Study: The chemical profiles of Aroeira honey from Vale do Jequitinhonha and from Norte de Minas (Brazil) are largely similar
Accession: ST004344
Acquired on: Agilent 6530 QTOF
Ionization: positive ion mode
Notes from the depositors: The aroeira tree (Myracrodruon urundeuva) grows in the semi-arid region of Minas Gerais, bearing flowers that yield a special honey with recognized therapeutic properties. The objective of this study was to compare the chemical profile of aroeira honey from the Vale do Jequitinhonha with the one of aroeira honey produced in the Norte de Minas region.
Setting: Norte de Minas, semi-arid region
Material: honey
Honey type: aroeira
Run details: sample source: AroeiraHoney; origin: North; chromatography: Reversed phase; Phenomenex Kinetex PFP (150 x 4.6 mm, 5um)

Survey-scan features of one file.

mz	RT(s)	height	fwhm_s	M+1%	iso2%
141.959	463	1.1e3	16	-	-
312.145	463	4.7e3	10	-	-
137.060	463	3.8e3	12	-	-
208.097	463	1.8e3	9	-	-
329.174	463	1.2e3	4	-	-
341.265	463	1.0e3	23	-	-
427.157	464	1.1e3	4	-	-
140.958	464	1.0e3	4	-	-
238.144	464	3.0e3	5	-	-
275.105	464	2.6e3	5	-	-
135.081	464	1.2e3	13	-	-
162.055	465	3.0e3	5	-	-
323.129	465	1.8e3	8	-	-
279.159	465	1.5e3	7	-	-
365.105	465	1.3e3	12	-	-
461.158	465	1.2e3	4	-	-
360.154	465	3.2e3	12	-	-
266.138	465	2.5e3	5	-	-
135.045	465	1.2e3	10	-	-
120.908	465	1.1e3	20	-	-
216.979	465	1.1e3	12	-	-
382.145	466	1.4e3	8	-	-
303.145	466	1.2e3	7	-	-
309.097	467	4.6e3	9	-	-
133.927	467	1.7e3	17	-	-
165.055	467	1.7e3	8	-	-
353.304	467	1.4e3	19	-	-
329.171	467	1.8e3	35	35	-
320.188	468	2.1e3	5	-	-
376.081	468	1.5e3	6	-	-
367.149	468	1.3e3	4	-	-
108.914	468	1.1e3	7	-	-
247.108	468	2.8e3	5	-	-
146.060	468	2.6e3	5	-	-
201.102	468	1.6e3	5	-	-
441.802	468	1.4e3	24	-	-
120.956	468	1.3e3	5	-	-
138.963	468	1.2e3	5	-	-
124.040	468	1.1e3	18	-	-
277.095	469	1.3e3	9	-	-
